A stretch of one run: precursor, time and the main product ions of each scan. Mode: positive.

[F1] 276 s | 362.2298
strong (>30%): 362.2298 344.2201
medium (5-30%): 360.2359 345.2206
weak (<5%): 298.7238 269.9591 221.0410 139.0522 129.0771 117.0770

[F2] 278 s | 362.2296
strong (>30%): 362.2310 360.2381 344.2215
medium (5-30%): 345.2250 340.0963 338.9124 322.0875 286.0734 269.9852 149.0508

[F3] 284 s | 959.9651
strong (>30%): 959.9671 956.6023 593.3405
medium (5-30%): 897.2415 886.0440 684.6912 679.4186 575.7719 142.0989 135.0121

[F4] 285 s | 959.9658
strong (>30%): 959.9687 679.4191 653.4256 651.3937 594.3408 593.3221 293.1456 267.1666 244.1187 201.1104

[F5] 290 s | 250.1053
strong (>30%): 250.1066
medium (5-30%): 220.1077 166.0844
weak (<5%): 234.9516 229.1272 202.9296 187.1548 181.2256 169.1017 154.0177

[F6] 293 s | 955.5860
strong (>30%): 955.5846
medium (5-30%): 658.3823 583.3820 419.2323 282.1859 281.1846 267.1683 250.1072 233.1256 134.0953

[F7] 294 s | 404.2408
strong (>30%): 404.2411
medium (5-30%): 367.2668 255.1415 254.1384
weak (<5%): 383.2668 368.2765 222.1056 181.1039 166.0836 144.0998

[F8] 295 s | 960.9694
strong (>30%): 960.9749 957.6097 956.5773 831.3167 680.3898 679.2221 593.3439 370.2430 333.2031 281.1825

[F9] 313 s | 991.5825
strong (>30%): 991.5852
weak (<5%): 896.0256 808.7866 781.4043 664.3431 594.4473 574.1539 555.2678 371.1596 229.0858

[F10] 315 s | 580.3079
strong (>30%): 580.3113 464.1861
medium (5-30%): 465.1925 392.1669 281.1010
weak (<5%): 578.2051 563.3076 562.2941 324.1472 309.1508

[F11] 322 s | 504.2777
strong (>30%): 504.2798
medium (5-30%): 498.2888 495.8392 495.2632 469.2578 432.7231 427.7358 411.9854 383.2139 335.6857

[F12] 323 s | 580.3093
strong (>30%): 580.3092
medium (5-30%): 465.1908 464.1895 392.1657
weak (<5%): 562.2982 490.2794 393.1721 381.1689 380.1700 278.0992

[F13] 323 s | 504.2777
strong (>30%): 504.2787
medium (5-30%): 456.6713 438.7269 425.2368 403.7127 348.1883 312.6710 217.1520 204.1024 163.0992

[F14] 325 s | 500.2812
strong (>30%): 498.2711 497.7697 497.2763 456.0590 438.7148 366.6824 296.1697 263.1285 245.0902 224.1144

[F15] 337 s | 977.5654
strong (>30%): 977.5686
medium (5-30%): 973.6039 593.1415 504.2768 496.8033 496.2886 463.8531 446.1367 374.0364 234.1344

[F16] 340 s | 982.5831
strong (>30%): 982.5772 504.2792
medium (5-30%): 980.5828 979.5751 978.5665 977.5753 969.6024 897.5531 504.7800 281.1811

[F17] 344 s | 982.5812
strong (>30%): 504.7803 504.2770
medium (5-30%): 982.5769 979.5647 978.5706 969.5877 497.7706 497.2631 496.7923 233.1253

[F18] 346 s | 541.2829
strong (>30%): 507.7886 507.2862
medium (5-30%): 518.7761 518.2823 515.7615 515.2667 510.0101 508.2874 504.7751 383.2094

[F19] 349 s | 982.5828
strong (>30%): 978.5735 969.5995 504.7735 504.2761
medium (5-30%): 982.5935 980.5736 979.5798 672.3768 496.2853 281.1869

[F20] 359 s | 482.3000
strong (>30%): 415.2635 414.7635 334.2237
medium (5-30%): 415.7613 334.7226 227.1378 205.1273 171.1144 156.1011 134.0985

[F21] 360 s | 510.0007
strong (>30%): 507.7886 507.2877
medium (5-30%): 508.2915 497.7933 497.2898 464.7499 415.9095 381.6820 303.6737 185.1290

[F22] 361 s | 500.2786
strong (>30%): 500.2817 498.7749 497.7735 497.2695 438.7315 383.7192 235.0766
medium (5-30%): 348.1870 347.1749 325.1719

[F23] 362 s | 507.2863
strong (>30%): 507.2879 505.2823 504.7800 504.2782
medium (5-30%): 505.7838 497.2856
weak (<5%): 362.6874

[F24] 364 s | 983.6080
strong (>30%): 980.5633 979.5745 978.5583
medium (5-30%): 983.6116 981.5633 969.6011 850.2128 504.2779 497.3165 134.0966

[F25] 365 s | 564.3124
strong (>30%): 564.3123 562.3005 408.1635
medium (5-30%): 492.2805 490.2771 380.1711 324.1306 305.1255 252.1180 158.9721

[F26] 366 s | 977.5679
strong (>30%): 977.5669
weak (<5%): 975.5988 973.5648 891.5148 776.8422 559.9251 505.2531 497.7715 497.2580 387.1768

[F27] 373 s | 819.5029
strong (>30%): 819.5012 458.2480 452.2320 409.1617 390.2607 284.0815
medium (5-30%): 453.2354 437.1940 391.1555 302.0887

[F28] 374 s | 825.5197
strong (>30%): 390.2603
medium (5-30%): 757.5315 459.2515 458.2486 391.2646
weak (<5%): 392.2640

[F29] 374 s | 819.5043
strong (>30%): 819.5029 452.2313 409.1631 390.2637
medium (5-30%): 458.2486 437.1912 391.1601 302.0917 284.0809 210.0410

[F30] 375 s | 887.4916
strong (>30%): 522.3014 406.1829 390.2607 324.0714
medium (5-30%): 521.2094 520.2224 391.2707 278.0317 260.0205 222.1106

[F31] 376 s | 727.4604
strong (>30%): 727.4556 390.2592
medium (5-30%): 638.7990 391.2610 363.2480 362.2285 361.2398 359.2284 329.1822 256.1207

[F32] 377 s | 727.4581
strong (>30%): 727.4582 390.2602
medium (5-30%): 655.1365 641.3550 391.2665 362.2341 361.2312 247.7365 222.1083 166.0871

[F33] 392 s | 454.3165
strong (>30%): 436.3059
medium (5-30%): 438.3071 437.3087 276.2346 229.0579 228.1233 114.0569
weak (<5%): 230.1355

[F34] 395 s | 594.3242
strong (>30%): 594.3239
medium (5-30%): 592.3644 568.2878 479.2068 478.2077 475.5132 338.1592 176.0706
weak (<5%): 579.5402 473.8393

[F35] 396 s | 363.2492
strong (>30%): 363.2491 361.2370
medium (5-30%): 361.1943 308.0525 307.8653 292.7367 269.1188 226.9495 168.0651 90.1074

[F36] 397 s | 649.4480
strong (>30%): 649.4456
medium (5-30%): 572.3022 546.9448 531.1727 464.0674 438.0137 342.8748 226.9418 175.0306 136.0082

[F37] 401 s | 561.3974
strong (>30%): 561.3960
medium (5-30%): 550.0179 540.4346 520.0125 516.7948 514.7471 481.9068 391.2612 293.1019 140.0681

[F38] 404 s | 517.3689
strong (>30%): 517.3712
medium (5-30%): 498.1240 497.3291 496.3176 491.7033 380.1977 258.1698 256.1502 183.1463 114.0832

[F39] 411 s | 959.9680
strong (>30%): 959.9625
medium (5-30%): 877.8678 846.7855 733.0566 708.4340 692.7764 646.7725 604.7792 557.2952 553.0742

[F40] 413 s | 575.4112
strong (>30%): 575.4109
medium (5-30%): 573.3432 427.2020 426.2132 348.8498 309.2069 300.1497 292.0190 166.0895 153.0799

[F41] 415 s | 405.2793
strong (>30%): 405.2816 402.3627 357.0465 327.8912 292.9076 274.1252 229.1877 225.9060 222.1107 166.0903

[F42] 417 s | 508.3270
strong (>30%): 508.3255
medium (5-30%): 396.1140 374.8760 302.1630 275.1769 183.9769 179.1840 150.1022 147.1563 113.9642

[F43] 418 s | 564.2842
strong (>30%): 564.2859
medium (5-30%): 562.4005 378.1992 360.1897 340.1800 332.0050 246.0630 210.0438 172.0268 154.0137

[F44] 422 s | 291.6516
strong (>30%): 283.1471 274.1396
medium (5-30%): 284.1592 275.1555 274.2625 255.8849 247.1288 138.0960 138.0235 136.0081

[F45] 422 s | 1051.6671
strong (>30%): 526.3347 509.3272 508.3260
medium (5-30%): 527.3373 511.3502 510.3341 304.2250 300.1441 276.2283
weak (<5%): 528.3433

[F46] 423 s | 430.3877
strong (>30%): 430.3886 311.2920
medium (5-30%): 390.2808 312.2970 305.1008 226.9525 188.0271
weak (<5%): 375.1653 284.9767 279.2067

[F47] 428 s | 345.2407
strong (>30%): 345.2388
medium (5-30%): 343.2136
weak (<5%): 338.9207 299.8942 274.1960 264.1204 225.9954 147.0864 136.9966 90.1017

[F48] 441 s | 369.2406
strong (>30%): 369.2409
medium (5-30%): 367.2253
weak (<5%): 367.2863 321.1823 315.0690 303.7086 303.2335 282.1381 255.0487 183.0335

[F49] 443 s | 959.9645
strong (>30%): 959.9634
medium (5-30%): 898.8399 882.2797 847.8178 806.7161 806.1000 730.2470 481.1554 465.2139 288.9219

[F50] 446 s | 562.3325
strong (>30%): 562.3336
medium (5-30%): 545.3323 476.2957 472.2974 394.1808 344.2197 308.1452 288.9272 241.1188 194.0797

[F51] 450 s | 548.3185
strong (>30%): 548.3206
medium (5-30%): 546.4116 545.4053 528.6943 459.2992 458.2841 380.1615 337.2316 324.1414 308.1436

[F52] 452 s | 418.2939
strong (>30%): 418.2908
medium (5-30%): 408.7857 398.3320 350.8340 344.7205 275.1640 166.0815 161.1300 149.0228 127.1486

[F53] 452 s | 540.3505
strong (>30%): 523.3435 522.3412
medium (5-30%): 524.3700 524.3409 521.6245 521.1290 504.3275 498.4948 300.1484 146.1177

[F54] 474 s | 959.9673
strong (>30%): 959.9653
medium (5-30%): 914.8421 884.2186 883.9582 876.6824 490.3095 468.1241 368.2884 363.2673 226.9523

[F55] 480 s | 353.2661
strong (>30%): 353.2697
medium (5-30%): 351.2496 335.0225 331.3051 320.2519 290.8908 289.1621 256.9180 218.8919 131.0907

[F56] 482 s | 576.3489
strong (>30%): 576.3509
medium (5-30%): 486.3195 380.1653 372.2499 324.1436 308.1448
weak (<5%): 505.3325 438.8687 390.2606 194.0760

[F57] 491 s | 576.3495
strong (>30%): 576.3530
medium (5-30%): 574.3164 500.8342 499.3920 439.7703 430.9072 424.8871 308.1466 226.9485 133.0902

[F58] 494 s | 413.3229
strong (>30%): 413.3232
medium (5-30%): 381.3241 369.7413 347.8501 330.8311 327.1882 325.1931 243.0904 147.0357 135.0570

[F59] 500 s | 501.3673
strong (>30%): 501.3667 280.1516 226.9542
medium (5-30%): 470.8024 433.2488 299.1674 278.1335 265.1079 235.1497 176.0724

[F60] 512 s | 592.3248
strong (>30%): 592.3256
medium (5-30%): 590.3400 589.3903 577.4131 519.7756 352.8985 299.1020 293.0537 249.1137 226.9514

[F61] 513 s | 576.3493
strong (>30%): 576.3501
medium (5-30%): 352.1730 255.1182
weak (<5%): 393.0855 365.2807 352.0838 309.1367 210.1030 176.0724 138.1733

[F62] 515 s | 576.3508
strong (>30%): 576.3502
medium (5-30%): 567.8086 486.7684 457.8245 366.2554 352.1711 347.2588 255.1178 226.9503 176.0697

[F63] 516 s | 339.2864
strong (>30%): 339.2882
medium (5-30%): 337.2364 333.8539 316.1402 296.0805 292.9039 247.2512 86.8721
weak (<5%): 337.1606 297.1157

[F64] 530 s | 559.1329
strong (>30%): 559.1343 301.2091
medium (5-30%): 515.3288 478.2033 442.1601 435.3103 302.2160 286.0899 280.6953 140.0702

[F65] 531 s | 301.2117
strong (>30%): 301.2115 258.2502
medium (5-30%): 289.0468 283.3260 269.1778 259.2542 257.2461 240.2369 137.1364 118.8952

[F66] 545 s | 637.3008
strong (>30%): 637.3033
medium (5-30%): 605.2545 559.2377 550.2610 549.2443 521.2457 430.9168 362.9267 288.9149 226.9531

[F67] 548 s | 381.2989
strong (>30%): 381.2978
medium (5-30%): 365.3237 342.3299 340.8621 334.0794 313.2031 294.1349 181.0595 176.0672 122.0608

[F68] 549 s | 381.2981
strong (>30%): 381.2987
medium (5-30%): 109.1004
weak (<5%): 379.2593 365.3316 344.2069 332.2495 332.2229 267.2643 255.1757 107.9703

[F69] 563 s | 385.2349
strong (>30%): 385.2345
medium (5-30%): 383.3134 383.2746 364.2737 338.3313 315.2359 305.1845 227.1791 217.1608 184.8935

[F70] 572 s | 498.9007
strong (>30%): 226.9530
medium (5-30%): 497.3218 497.2523 496.5656 496.3095 495.5677 432.2264 362.9261 227.9633 220.9332

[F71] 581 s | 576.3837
strong (>30%): 576.3829
medium (5-30%): 574.4042 573.4426 447.7528 362.9239 348.2252 344.8349 166.0945 158.9619 79.0231

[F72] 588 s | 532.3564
strong (>30%): 532.3577
medium (5-30%): 529.8884 529.3616 509.9844 362.9259 226.9480
weak (<5%): 530.3756 406.7462 367.3192 337.3655

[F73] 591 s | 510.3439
strong (>30%): 510.3456
medium (5-30%): 508.5802 508.3747 507.4355 409.7541 306.8955 226.9478
weak (<5%): 475.3090 374.2252 130.0421

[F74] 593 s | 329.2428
strong (>30%): 329.2422 286.2797
medium (5-30%): 318.9170 290.9753 260.9307 258.8706 239.2543 216.1995 194.8763 176.1119

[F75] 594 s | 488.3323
strong (>30%): 488.3306
medium (5-30%): 485.8380 456.4075 452.1101 352.9099 351.1957 340.1459 276.1587 158.9657 97.1005

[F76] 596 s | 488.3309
strong (>30%): 488.3346
medium (5-30%): 486.3466 424.9021 226.9504
weak (<5%): 486.8217 477.3514 362.9294 294.9356 256.9628 202.1027

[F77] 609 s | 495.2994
strong (>30%): 495.2995 226.9519
medium (5-30%): 362.9291 158.9632
weak (<5%): 493.1891 492.4531 414.2664 382.8261 381.2903 294.9404

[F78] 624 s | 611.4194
strong (>30%): 570.3860 569.3765
medium (5-30%): 611.4203 571.3944 554.8736 543.4135 458.2516 352.8689 345.1170 219.0686

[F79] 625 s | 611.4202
strong (>30%): 611.4161 570.3813 569.3811
medium (5-30%): 571.3965 541.8065 472.9018 458.2629 457.2494 226.9531 200.9609

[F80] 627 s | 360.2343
strong (>30%): 360.2360 226.9523 158.9651
medium (5-30%): 358.3562 358.2658 358.2168 328.2126 235.1346 192.0883 140.0538

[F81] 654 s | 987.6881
strong (>30%): 569.3786 442.3023 441.2961
medium (5-30%): 848.6981 571.3933 457.2547 443.3059 430.9204 306.8952 226.9486

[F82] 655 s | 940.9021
strong (>30%): 523.6013 522.5985 226.9515
medium (5-30%): 906.8303 634.8788 566.8950 504.7341 441.2870 430.9163 362.9231

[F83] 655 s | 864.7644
strong (>30%): 443.3039 442.3020 441.2935 320.8648
medium (5-30%): 860.7027 751.7778 430.9081 315.1535 226.9506 158.9594

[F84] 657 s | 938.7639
strong (>30%): 522.5942
medium (5-30%): 877.4891 770.8694 523.6033 498.9084 430.9024 392.8404 362.9265 242.9133 226.9489

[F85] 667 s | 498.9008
strong (>30%): 362.9251 226.9503
medium (5-30%): 496.8118 496.3241 495.5820 430.9059 320.8578 252.8699 158.9662 139.8327

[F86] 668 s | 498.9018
strong (>30%): 226.9519
medium (5-30%): 497.3250 496.3185 495.5700 388.8527 388.7881 362.9206 295.0880 294.9349 158.9642

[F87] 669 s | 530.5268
strong (>30%): 530.5261 226.9514
medium (5-30%): 528.5543 498.9053 362.9238 158.9659
weak (<5%): 528.4435 493.3820 420.8885 294.9238

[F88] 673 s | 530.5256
strong (>30%): 530.5287 226.9541
medium (5-30%): 502.8757 460.3536 362.9282 256.9690 227.9706 200.9553 186.8990 158.9614

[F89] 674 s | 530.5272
strong (>30%): 530.5272 226.9529
medium (5-30%): 528.5518 362.9325 158.9662
weak (<5%): 528.4420 430.9213 294.9402 277.1489 161.0190

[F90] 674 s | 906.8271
strong (>30%): 226.9513
medium (5-30%): 903.5529 702.8568 634.8767 516.2428 498.9003 430.9149 362.9239 294.9403 158.9680

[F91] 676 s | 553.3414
strong (>30%): 497.2798
medium (5-30%): 551.6318 550.6121 509.5527 508.5495 499.3006 498.2818 441.2124 256.2636 164.1001

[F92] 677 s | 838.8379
strong (>30%): 226.9506
medium (5-30%): 702.8647 566.8905 517.3475 498.9085 430.9143 362.9245 294.9430 227.9602 158.9708

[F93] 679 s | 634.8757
strong (>30%): 430.9116 362.9262 226.9503 158.9633
medium (5-30%): 631.5795 570.3901 569.3834 566.8807 294.9377 231.1412

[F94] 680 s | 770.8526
strong (>30%): 498.9002 362.9230 226.9531
medium (5-30%): 634.8727 566.8867 432.9313 430.9132 294.9527 243.9320 158.9639

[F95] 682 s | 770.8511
strong (>30%): 566.8859 430.9154 226.9525 158.9632
medium (5-30%): 499.9087 498.8973 362.9312 270.9893 227.9524 176.9473

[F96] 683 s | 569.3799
strong (>30%): 569.3802 362.9254 226.9518
medium (5-30%): 567.3589 457.2548 430.9151 363.9294 294.9388 227.9512 158.9626

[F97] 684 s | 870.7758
strong (>30%): 226.9520
medium (5-30%): 868.6114 796.7775 634.8657 624.7798 566.8860 533.2442 430.9164 362.9244 158.9660

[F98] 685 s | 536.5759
strong (>30%): 536.5751
medium (5-30%): 534.8361 534.5508 441.3005 371.1616 285.3041 273.1467 264.2981 230.1584 146.1151

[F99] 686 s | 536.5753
strong (>30%): 536.5775
medium (5-30%): 534.3160 447.7751 336.9267 318.7904 284.2955 230.9263 200.9524 142.9477
weak (<5%): 503.8848

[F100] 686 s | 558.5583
strong (>30%): 558.5573
medium (5-30%): 556.5436 555.3422 527.3404 488.7861 352.7929 309.8790 226.9489 223.1023 158.9637

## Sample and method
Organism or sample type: Cyanobacteria
MS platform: maXis
Preparation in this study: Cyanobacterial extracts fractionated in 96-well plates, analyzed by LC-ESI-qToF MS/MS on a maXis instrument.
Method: LC-ESI-qToF MS/MS, maXis
Project: Cyanobacteria
Repository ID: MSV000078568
